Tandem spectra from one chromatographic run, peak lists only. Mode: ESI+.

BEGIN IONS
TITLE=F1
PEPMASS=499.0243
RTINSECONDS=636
155.9669 7
158.9610 15
181.0877 7
186.0832 9
210.1200 9
226.1812 7
226.9529 100
227.9502 11
244.9745 7
248.9425 8
265.9663 8
294.9369 8
357.1609 8
362.9282 18
376.2490 7
411.1114 7
441.2852 7
454.8564 8
455.1396 7
456.3216 7
458.9398 7
466.8375 8
468.3070 10
474.7596 11
496.3426 7
496.4004 14
496.5378 9
497.2885 13
END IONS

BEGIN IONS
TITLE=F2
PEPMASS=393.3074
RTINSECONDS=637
90.9742 45
120.9897 53
149.0209 45
158.9641 58
158.9980 48
173.0784 58
174.1086 49
198.1949 40
205.1913 47
207.1254 40
209.1290 39
212.2395 42
227.1995 41
253.0622 38
257.1364 44
265.9663 45
341.2182 44
377.3064 40
391.1624 100
391.2538 42
END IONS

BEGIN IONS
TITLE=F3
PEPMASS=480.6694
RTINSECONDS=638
161.1325 9
211.1218 6
221.8121 7
227.9466 7
246.1151 7
256.2997 6
285.1327 8
347.1758 7
391.3242 8
411.2964 8
412.1644 6
422.0021 6
430.9267 6
439.9697 6
440.2911 8
441.2993 100
442.2971 56
443.3008 6
444.2202 6
453.1044 7
456.7711 8
477.1025 7
477.2285 12
477.2589 6
477.4328 9
478.2485 6
478.2940 7
478.8817 7
END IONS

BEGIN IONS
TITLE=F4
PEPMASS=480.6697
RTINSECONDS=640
112.0435 11
144.0735 13
177.1144 10
226.9589 20
242.2783 12
256.3039 12
258.3116 10
271.3174 12
279.2701 10
296.9072 10
305.1613 11
311.1971 12
315.1513 11
324.2982 13
326.2647 11
339.0932 11
339.7531 17
343.0176 12
352.8078 11
363.1679 14
395.1794 11
411.2239 14
415.2795 16
437.2987 16
438.3174 13
441.2940 100
442.2997 49
443.3030 19
END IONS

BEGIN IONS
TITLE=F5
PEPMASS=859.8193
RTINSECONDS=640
158.9681 2
217.1929 2
226.9514 6
243.9474 2
249.0864 3
268.9301 2
315.1599 4
317.9054 3
319.8952 3
336.9532 2
351.2250 2
362.9247 2
392.8965 2
401.9362 2
430.9155 2
439.2523 2
441.2989 100
442.3029 34
443.1349 2
443.3076 9
444.3023 5
444.8833 2
447.9059 2
590.8959 2
620.4210 2
625.3621 2
652.2861 3
856.3452 2
END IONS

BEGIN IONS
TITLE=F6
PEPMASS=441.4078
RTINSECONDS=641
145.0997 53
186.8652 52
189.0146 95
200.8618 48
226.9516 99
236.9926 58
257.1519 53
262.9046 54
271.1532 61
275.1104 63
289.2056 73
306.8816 100
308.9404 53
315.1468 91
351.7095 51
354.3040 56
357.2576 52
371.1609 61
372.1637 60
375.0173 66
375.2485 52
397.3733 53
399.2312 49
438.2404 51
438.5032 53
439.2334 92
439.3387 67
439.5188 51
END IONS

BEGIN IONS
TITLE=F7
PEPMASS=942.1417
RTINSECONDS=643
158.9665 10
174.0242 7
226.9511 37
227.9532 8
261.9213 9
299.0979 9
357.1407 8
430.9131 18
457.3512 8
473.0987 8
476.0288 7
494.4807 7
522.5986 100
522.6595 9
523.6006 48
524.6040 11
524.9659 8
525.6066 14
527.8053 7
566.9046 12
592.7242 7
601.5441 8
605.9589 7
770.2532 9
871.7135 8
939.4158 8
939.6067 10
940.6006 9
END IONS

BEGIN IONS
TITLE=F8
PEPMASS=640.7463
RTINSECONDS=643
113.1178 47
186.0499 55
190.0828 55
200.9518 45
220.1022 45
226.9538 56
243.9345 49
245.1012 47
255.2407 46
257.9339 49
268.9654 48
272.1893 53
283.2665 100
287.9378 44
289.2324 49
305.1815 53
366.1156 45
379.2790 54
404.9847 53
443.2848 54
507.1396 44
508.9335 50
554.3917 51
558.8625 49
569.3324 49
571.3368 47
571.4446 47
639.2447 51
END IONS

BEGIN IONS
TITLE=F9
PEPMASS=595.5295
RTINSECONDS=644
90.9759 20
140.1501 19
153.0578 18
161.1374 22
173.0858 35
195.0666 17
213.0790 30
242.9350 18
254.2849 18
264.2689 21
271.1400 18
272.1698 25
287.1552 19
331.1776 17
357.2236 19
397.2888 31
421.2554 38
456.8376 18
460.9092 20
476.9629 20
488.8866 17
492.2712 20
525.2855 31
534.3765 22
544.5134 37
545.5178 21
592.4020 28
593.3964 100
END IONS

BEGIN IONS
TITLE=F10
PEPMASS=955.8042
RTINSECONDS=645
163.1161 49
226.9521 100
301.1767 56
325.0618 56
365.0962 57
366.2491 57
419.2390 59
441.2682 51
441.3058 64
447.9094 48
467.4724 58
472.9432 53
480.5489 60
493.2385 51
514.2443 53
515.8971 49
523.6040 49
535.3934 52
537.5919 48
583.2825 56
587.3694 51
668.8333 52
683.8705 48
723.1686 49
814.7978 53
823.5107 60
869.8353 68
919.3387 56
END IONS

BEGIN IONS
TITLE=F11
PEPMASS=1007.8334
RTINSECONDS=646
201.0931 4
226.9510 9
227.9615 4
259.9225 4
323.0880 4
357.0735 3
403.0815 3
480.5463 4
495.4375 3
501.4211 4
506.4102 3
507.8351 5
589.4435 3
590.4988 4
591.3840 5
593.4161 5
702.8605 4
733.5167 4
751.6151 3
939.5929 100
939.7504 4
939.8149 5
940.5983 72
940.7198 4
941.6070 23
942.6034 11
943.5959 4
1004.6437 4
END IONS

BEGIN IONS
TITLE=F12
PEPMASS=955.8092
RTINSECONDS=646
158.9627 54
191.1489 51
226.9467 100
265.9636 51
270.9751 70
285.0889 52
294.9217 52
313.2712 52
315.0627 52
385.1533 61
399.2199 57
401.9398 65
415.1913 56
423.8842 62
438.3350 57
439.3813 51
441.3102 49
442.2931 48
487.4054 54
522.5958 72
536.6100 51
538.4284 49
673.9171 57
716.8423 48
789.3622 54
818.8017 53
952.5746 61
953.6714 78
END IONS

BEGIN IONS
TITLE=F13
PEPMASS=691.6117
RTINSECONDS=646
205.0865 79
207.1451 37
223.0981 94
226.9520 49
251.0942 84
264.1418 43
271.0789 65
271.1369 35
291.2870 37
347.7876 35
352.1912 36
362.9348 34
407.1584 46
408.1588 32
431.9225 34
461.3111 33
467.1864 33
519.2955 53
520.2980 51
535.3110 34
631.4153 68
632.4224 34
688.4752 40
688.4974 35
688.5093 60
689.3872 36
689.4776 100
689.5211 49
END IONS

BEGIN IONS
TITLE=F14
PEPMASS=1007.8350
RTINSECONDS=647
123.9378 11
145.9711 10
204.0638 9
226.9521 21
285.0687 11
329.8972 11
378.8881 9
430.9228 9
452.1263 10
522.6093 13
591.2145 11
592.4053 9
634.8512 12
661.3930 9
702.8648 20
708.9265 12
811.6434 11
840.7819 9
895.5263 9
895.7109 11
899.2397 9
939.6004 100
939.9170 15
940.5964 60
940.8244 10
941.5967 22
965.2671 11
991.8441 11
END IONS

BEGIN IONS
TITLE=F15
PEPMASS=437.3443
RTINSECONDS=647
169.1945 40
171.0085 40
179.1085 54
184.8908 100
202.9001 48
242.2860 43
300.9559 42
315.1545 39
368.3504 51
371.1678 71
372.1732 64
417.2527 29
426.4319 48
434.3657 39
435.0584 47
435.2328 43
435.8206 45
END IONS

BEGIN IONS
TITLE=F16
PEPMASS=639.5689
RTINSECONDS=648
226.9484 83
226.9952 39
239.0525 40
243.9441 44
255.2303 66
280.1483 37
283.2636 82
284.2625 72
285.2770 38
287.1520 38
297.9913 38
302.2033 47
311.2911 100
362.9232 58
431.9147 40
449.8319 38
463.3004 45
467.3349 59
487.3702 40
523.6453 47
569.3105 70
570.3223 40
593.4809 38
599.3021 39
602.6238 43
630.4621 39
636.4263 39
637.4859 38
END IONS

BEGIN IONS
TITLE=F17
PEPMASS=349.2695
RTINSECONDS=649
130.9958 79
156.9374 61
158.9654 56
219.1710 54
257.2577 56
265.9822 100
281.9034 65
309.1964 59
315.6923 70
320.7609 54
346.1649 54
347.1243 59
347.1725 92
347.2460 61
END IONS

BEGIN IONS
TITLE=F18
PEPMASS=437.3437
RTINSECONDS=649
135.1132 42
165.0178 47
168.1457 56
184.8915 53
185.8849 44
243.2924 43
263.0858 42
282.1874 53
314.3009 45
315.1512 33
320.8728 100
389.1826 67
393.3387 45
410.3734 51
428.7780 44
435.2149 77
435.3025 29
END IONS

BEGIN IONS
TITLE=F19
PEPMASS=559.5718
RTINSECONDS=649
112.0457 42
130.0229 45
178.9252 59
226.9537 53
228.2084 50
270.9696 42
288.9220 38
326.8763 41
338.8261 45
353.1035 45
363.1569 44
365.1237 39
403.2381 42
403.8576 40
417.1770 38
423.3076 43
424.9097 46
431.2825 39
433.3097 43
473.2776 41
515.2974 92
515.3381 39
526.8246 56
542.4852 42
548.3681 45
556.4397 65
557.4252 100
559.5794 46
END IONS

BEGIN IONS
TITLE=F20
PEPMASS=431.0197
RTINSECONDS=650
133.0811 7
141.1606 7
148.0003 10
149.0211 7
149.1305 8
157.1046 8
158.9643 13
184.8855 12
207.8738 8
213.1539 7
226.9539 100
227.9575 16
228.9547 9
265.1589 7
311.2927 7
312.2997 18
321.2175 11
329.1903 7
362.9232 13
364.2844 7
369.2112 8
375.1957 7
391.2820 7
415.2471 6
428.3767 6
429.1733 14
429.3167 37
429.3714 8
END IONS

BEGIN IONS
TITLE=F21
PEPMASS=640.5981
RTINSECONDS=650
158.9631 41
183.0961 36
218.1092 34
223.0976 40
226.9449 53
229.0721 36
255.2317 53
283.2629 100
284.2654 29
302.9795 31
303.0973 30
311.2907 52
353.7997 30
388.0965 35
388.2808 30
411.3055 32
515.8854 30
524.4257 31
556.4263 30
569.3139 47
570.3214 47
582.3815 35
591.4002 29
606.9121 35
608.3934 37
629.4402 39
638.4627 50
640.5900 57
END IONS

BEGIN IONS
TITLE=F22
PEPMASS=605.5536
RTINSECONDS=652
161.0648 24
179.0706 71
180.0637 25
184.8964 26
185.1156 27
205.1290 25
207.0714 27
225.0784 57
226.0856 32
255.1211 30
307.2023 32
321.1321 35
331.2441 30
401.9440 25
402.9351 25
434.2594 25
437.2249 25
438.3032 26
445.2916 26
472.9062 50
493.2711 100
495.2988 34
541.8097 30
573.3323 26
573.8516 31
587.4731 25
602.4681 29
603.4197 46
END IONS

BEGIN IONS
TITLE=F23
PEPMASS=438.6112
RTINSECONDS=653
165.0103 33
169.0864 45
183.0988 39
193.1575 36
214.2544 54
226.9480 45
242.2863 70
250.1499 40
253.8736 33
292.2464 37
300.9715 80
315.1540 37
348.9622 36
349.7061 36
371.1659 100
371.8157 38
397.9302 38
398.2358 46
401.2792 53
436.1812 37
436.4664 50
437.0002 34
END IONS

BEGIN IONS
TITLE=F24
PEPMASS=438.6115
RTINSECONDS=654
160.0202 52
172.1158 65
187.0634 47
199.2488 43
201.0729 40
213.2429 43
226.9541 57
242.2872 57
243.9374 45
276.9665 58
279.2194 42
282.8887 40
300.9844 100
305.1256 41
321.1624 61
340.3134 43
341.6913 46
371.1498 45
371.1816 40
372.1476 58
372.1899 48
374.0847 46
376.2545 62
380.6788 45
406.2106 43
424.4120 42
434.7879 59
436.2911 59
END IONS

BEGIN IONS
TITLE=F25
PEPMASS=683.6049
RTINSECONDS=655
149.0495 77
158.9650 67
185.1308 100
197.9756 74
216.9195 61
226.9521 60
263.1170 74
272.9741 64
283.2646 60
288.9174 69
299.2800 60
308.1465 73
311.2870 60
325.3191 77
329.1885 60
385.1953 76
397.0274 70
441.2381 69
441.2757 60
454.2134 66
488.3139 77
576.3535 63
613.3436 99
628.4458 79
662.4204 64
679.4605 61
681.2450 67
683.6023 87
END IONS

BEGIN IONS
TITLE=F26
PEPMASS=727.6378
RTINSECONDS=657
129.9890 58
226.9512 51
243.9386 50
279.1476 49
311.2071 51
320.8623 62
322.8492 56
362.9260 100
363.9312 50
389.8506 54
409.2339 62
439.2990 49
456.8615 56
488.8751 51
525.2872 52
641.3454 75
657.3710 58
658.3691 57
658.6448 54
660.7963 50
685.4438 76
686.4409 79
688.4542 62
717.3771 64
723.9899 71
724.5104 64
725.5939 50
726.1169 62
END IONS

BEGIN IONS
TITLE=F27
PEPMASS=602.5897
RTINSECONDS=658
161.0568 27
179.0673 29
189.0560 23
194.1376 10
197.0855 11
207.0645 49
225.0763 100
226.0775 19
227.9600 10
247.9013 9
265.9663 12
281.1302 15
299.1520 16
314.1707 14
321.1273 11
381.1528 14
389.0338 9
401.7415 9
433.2586 58
463.3788 9
488.3038 13
489.3371 16
490.3087 18
493.2816 24
494.2816 12
545.3814 27
546.3912 17
600.4186 15
END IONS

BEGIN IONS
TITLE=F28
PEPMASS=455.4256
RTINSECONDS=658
124.8506 46
134.0196 40
156.0991 47
175.0110 75
184.8900 70
217.0296 43
226.9485 76
242.0998 52
265.0980 43
274.0655 61
281.1299 43
289.1057 50
302.9837 43
334.4101 41
385.2217 45
388.1092 41
388.9407 41
394.9360 42
399.2897 48
413.2628 40
414.1280 52
417.9632 48
419.6776 62
421.2402 55
424.2676 56
452.4781 41
453.3067 76
453.8015 100
END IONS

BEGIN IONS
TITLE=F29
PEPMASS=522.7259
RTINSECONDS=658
100.9811 24
120.9507 22
158.9624 28
175.0953 21
184.8931 44
257.1054 22
261.1379 21
265.9540 23
268.2888 21
270.2813 21
270.3208 29
289.1802 23
320.8636 29
385.1397 22
388.8566 21
388.9446 23
442.3076 22
454.8448 21
455.3116 100
456.3158 39
473.8205 23
475.3637 21
476.3880 27
479.1105 21
483.3575 22
505.4864 26
519.3780 39
521.1727 21
END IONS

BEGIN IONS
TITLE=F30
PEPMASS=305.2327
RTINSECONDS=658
91.0524 38
259.2058 51
285.1106 34
303.1034 100
303.1502 87
END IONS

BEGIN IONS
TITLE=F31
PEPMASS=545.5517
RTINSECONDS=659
94.0635 46
130.1731 40
135.1229 40
150.1360 51
158.9660 80
166.0911 71
171.0608 45
171.1083 42
184.8884 45
226.9553 45
242.9303 40
265.9605 41
270.9768 50
293.1314 55
348.1978 61
360.8527 50
377.1339 45
404.2510 43
407.0071 48
441.2894 83
459.3328 48
471.2945 42
481.2605 72
499.4163 41
523.6527 46
529.3779 100
543.3792 41
543.4237 44
END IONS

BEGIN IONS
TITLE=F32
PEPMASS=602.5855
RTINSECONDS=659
97.1001 17
158.9650 21
161.0597 29
173.0781 15
179.0692 36
207.0662 60
225.0754 100
226.9578 19
265.9625 19
321.1411 39
344.2585 15
378.1776 23
401.9360 23
411.2801 24
412.2754 17
430.9330 16
433.2591 41
434.2553 24
489.2880 20
490.3166 28
491.3120 17
493.2787 19
522.4423 15
523.3979 20
545.3757 17
546.3836 20
600.4235 29
600.5009 21
END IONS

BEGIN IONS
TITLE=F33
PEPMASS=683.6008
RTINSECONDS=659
101.0611 70
150.1328 63
174.9584 56
185.0781 75
205.0980 75
217.1293 61
223.0922 62
226.9485 72
233.0772 58
243.9330 61
267.1657 65
308.1557 66
315.1669 63
322.8751 61
328.1017 61
362.9475 58
364.2245 55
376.9523 58
390.9052 61
447.9121 56
475.8106 58
495.2719 80
516.3282 68
520.3673 90
546.3452 59
584.3726 66
610.4283 59
681.4761 100
END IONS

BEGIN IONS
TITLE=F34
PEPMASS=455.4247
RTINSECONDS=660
153.0759 43
166.9614 46
170.0894 48
175.0141 51
184.8939 48
252.2755 55
252.8700 43
270.8630 46
289.0988 46
314.2626 44
315.1517 86
315.1843 46
317.1762 47
320.8575 63
329.1575 47
335.8414 51
371.1543 43
388.8487 46
394.2243 56
417.2798 49
434.4051 49
438.3162 46
452.5432 55
453.1994 43
453.2350 68
453.2881 100
453.3683 43
453.8097 45
END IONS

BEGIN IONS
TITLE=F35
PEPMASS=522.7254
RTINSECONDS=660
129.9824 15
133.0836 16
150.1338 17
170.0531 15
184.8931 28
217.1820 15
268.2964 16
270.3126 32
271.3236 24
296.2709 18
321.8520 16
371.2257 17
385.1863 18
391.2158 19
393.2057 14
446.3551 19
449.1718 15
455.3129 100
456.3254 24
456.4202 15
476.4094 16
477.4175 15
488.8320 21
493.3693 19
519.8437 15
520.3372 25
520.4246 17
520.5907 25
END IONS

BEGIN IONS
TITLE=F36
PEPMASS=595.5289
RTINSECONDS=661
120.9921 47
149.0407 38
158.9623 100
220.1032 37
245.0993 36
282.1111 38
285.2915 37
320.1381 42
321.1678 38
338.2117 46
362.9213 48
388.8889 36
396.3839 43
430.9192 36
436.4681 38
458.9568 43
525.2861 74
526.2684 64
526.2866 43
526.2972 87
526.3370 47
562.3609 40
567.1461 37
587.0200 39
591.8410 44
593.3124 46
593.5607 39
593.8638 39
END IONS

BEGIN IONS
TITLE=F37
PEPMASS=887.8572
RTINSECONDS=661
156.1286 5
197.9768 6
201.0910 6
226.9533 12
265.9642 6
297.2509 6
302.2113 6
315.1577 6
320.8612 5
340.3007 6
430.9123 10
449.9349 6
453.1779 6
455.3133 100
456.3198 26
469.3691 6
471.3844 6
472.1580 6
473.3260 7
497.2789 6
522.5869 6
583.8648 7
718.8547 5
734.6675 5
773.5739 5
840.8254 5
884.6389 6
884.9057 6
END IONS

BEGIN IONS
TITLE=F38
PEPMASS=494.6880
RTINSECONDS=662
158.9667 18
189.0972 10
200.1045 9
226.9521 61
232.1177 9
259.1122 8
276.9843 8
289.9005 8
294.1405 8
294.9390 9
321.9918 8
352.9767 9
362.9168 17
363.8059 9
377.0904 8
433.6622 8
448.3911 8
453.7982 10
455.1180 8
455.3122 100
456.3222 30
469.3428 9
491.3356 9
492.1492 8
492.3270 8
492.4185 8
492.4600 8
492.5467 12
END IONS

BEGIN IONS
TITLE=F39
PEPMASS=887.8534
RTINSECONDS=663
120.9898 7
158.9667 6
226.9503 17
265.9555 6
269.9954 5
294.9532 6
300.8774 6
321.1176 6
335.1519 5
363.2975 5
396.9083 5
430.9235 8
432.3497 6
438.5070 7
442.3319 6
447.9067 7
455.3117 100
456.3203 30
456.8105 5
457.3164 7
464.3087 6
509.2273 6
526.8159 6
547.2374 6
601.2782 7
816.5223 5
884.6891 5
885.7370 9
END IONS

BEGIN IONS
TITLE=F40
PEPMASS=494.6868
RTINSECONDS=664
158.9593 12
226.9494 31
229.1048 11
243.2866 10
255.1125 12
294.9467 10
298.3531 13
300.0801 11
311.1729 10
362.2585 10
362.9342 24
383.2278 12
413.1671 10
430.9765 11
432.6676 11
449.2039 10
453.3080 10
453.7996 11
455.3129 100
456.3154 78
457.1221 13
463.2709 11
471.7850 10
479.4961 10
486.8087 13
491.3409 10
492.2906 11
492.4282 10
END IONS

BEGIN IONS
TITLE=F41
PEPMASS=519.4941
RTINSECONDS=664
129.9865 18
135.0067 22
150.1256 20
267.1483 20
268.3008 39
270.3192 34
295.1100 19
328.8756 27
369.2450 17
373.9358 23
380.9052 17
387.9429 17
408.2611 18
433.2099 19
438.4996 19
453.2318 21
455.3090 40
456.3182 26
475.4070 28
485.2829 23
485.7776 19
489.2702 18
494.5305 17
504.3352 20
517.2210 18
517.2953 21
517.3704 100
517.8204 18
END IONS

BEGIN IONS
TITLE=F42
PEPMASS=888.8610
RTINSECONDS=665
174.9497 10
226.9515 29
266.9694 9
294.9357 8
299.1124 11
320.8533 7
331.9825 7
337.9470 7
378.1028 8
399.2641 9
419.2723 9
441.2968 7
447.9059 8
454.3465 7
455.3133 100
456.3159 40
457.3068 11
459.3052 7
466.5450 9
471.2838 9
473.3465 8
558.8544 8
573.1738 8
594.9027 9
603.2939 8
620.5153 8
639.4223 8
700.1550 8
END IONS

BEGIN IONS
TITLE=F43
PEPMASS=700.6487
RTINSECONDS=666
106.0660 18
158.9639 53
172.1869 16
226.9517 100
229.1229 15
256.1365 24
292.1590 15
302.1401 24
320.1495 26
362.9302 58
368.8936 19
390.8881 16
416.2713 18
430.9145 72
528.3275 44
529.3394 28
566.8837 24
584.3873 16
588.3449 18
589.3439 23
640.4523 50
641.4608 61
642.4581 27
660.4122 19
697.4450 27
698.4532 19
698.5192 28
699.0452 17
END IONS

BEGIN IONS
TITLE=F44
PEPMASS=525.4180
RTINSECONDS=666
122.0953 2
133.0901 3
184.8881 3
221.1432 3
271.3166 4
287.0480 3
318.9922 2
320.8627 4
333.7071 2
377.2447 3
387.1442 3
434.4453 3
440.9433 2
455.3158 11
456.3331 6
477.4249 3
479.4268 3
483.2946 3
489.3499 2
493.5446 2
521.3605 4
522.2403 2
522.4167 4
522.5218 2
522.5960 100
523.1274 3
523.3775 3
523.5998 48
END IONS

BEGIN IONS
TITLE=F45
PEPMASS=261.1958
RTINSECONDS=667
55.0398 57
70.9328 53
128.9565 50
147.0818 50
154.8531 73
186.0859 50
187.0670 62
195.9688 53
218.8944 49
228.7770 78
237.0852 62
239.9954 61
258.2737 54
259.0890 62
259.1126 100
259.1470 50
259.2115 47
259.2832 45
END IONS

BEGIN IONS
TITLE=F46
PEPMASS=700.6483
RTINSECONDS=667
158.9633 67
159.0760 18
173.0890 21
204.0871 18
226.9533 100
228.1410 18
246.1493 26
256.1349 20
267.1259 18
274.1443 30
292.1425 27
294.9411 29
302.1458 39
311.2854 29
320.1487 24
320.8806 22
362.9236 67
416.2062 51
430.9120 99
528.3276 26
529.3207 29
584.4102 21
588.3590 22
627.2137 19
640.4614 68
641.4607 32
697.4398 18
698.4233 23
END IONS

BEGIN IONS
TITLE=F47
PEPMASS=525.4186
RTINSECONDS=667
184.8872 6
243.9416 3
252.8789 3
254.2826 3
270.3102 3
271.2589 3
271.3198 6
320.8755 3
324.9369 3
352.8944 3
374.9451 4
384.9981 4
400.0045 3
455.3175 8
457.3507 3
461.0602 4
477.4252 3
509.3979 3
511.3083 3
522.2225 3
522.2998 3
522.3584 4
522.4009 4
522.5972 100
523.2874 5
523.4190 4
523.5994 74
523.8591 3
END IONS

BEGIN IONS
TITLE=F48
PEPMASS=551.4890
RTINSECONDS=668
122.0964 48
133.0879 49
140.9620 40
177.1068 46
255.2925 47
265.9792 40
271.1537 40
279.1642 40
281.9604 61
284.8041 45
299.3607 39
376.9937 44
465.2570 48
468.9635 44
481.2612 100
482.2703 57
482.5341 44
508.3611 41
513.3981 40
514.4084 54
514.8146 46
530.5995 41
535.5242 43
536.5192 41
540.0507 41
543.3665 40
544.5499 45
549.3383 44
END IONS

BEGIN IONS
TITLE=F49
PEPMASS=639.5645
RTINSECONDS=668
130.9843 27
141.0493 23
150.0599 23
165.0128 28
273.1395 32
283.2626 100
284.2712 55
284.8239 23
294.9597 26
311.3039 27
329.2331 28
331.2543 25
336.9332 36
368.9507 23
437.0267 30
533.4351 24
562.5673 31
567.3439 23
569.3124 28
570.3098 33
575.3796 23
592.3093 31
603.9100 23
618.7424 27
636.4412 24
636.6080 29
637.3997 43
637.4408 33
END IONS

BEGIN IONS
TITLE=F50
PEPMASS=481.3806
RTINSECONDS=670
98.9853 12
122.1020 16
149.0332 15
158.9631 14
173.0236 19
188.1026 16
226.9522 12
243.9447 16
254.0859 16
258.2897 13
270.3149 18
275.1032 15
275.1726 19
276.1736 13
280.0892 13
288.1516 16
312.0828 12
314.1636 14
315.0883 14
346.1577 14
362.9373 14
366.9093 13
367.2410 13
441.3034 100
442.2851 24
442.3150 34
443.3045 21
446.2868 14
END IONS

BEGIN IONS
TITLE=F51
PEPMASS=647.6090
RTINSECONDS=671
150.1234 43
158.9705 51
159.9857 53
226.9534 100
261.2335 63
291.2444 43
306.8812 40
349.1813 42
356.2664 40
362.9258 66
377.2332 42
423.2030 41
424.2090 63
447.9097 51
471.1376 43
473.0830 43
481.1756 49
482.2849 53
507.2893 54
511.9247 41
514.9635 40
535.3215 90
536.3272 60
545.4374 65
564.3768 50
578.3690 44
579.3456 43
645.4833 68
END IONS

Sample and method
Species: Cyanobacteria
Mass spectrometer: maXis
Preparation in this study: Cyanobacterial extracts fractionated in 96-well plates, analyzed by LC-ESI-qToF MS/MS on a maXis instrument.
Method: LC-ESI-qToF MS/MS, maXis
Title: Cyanobacteria
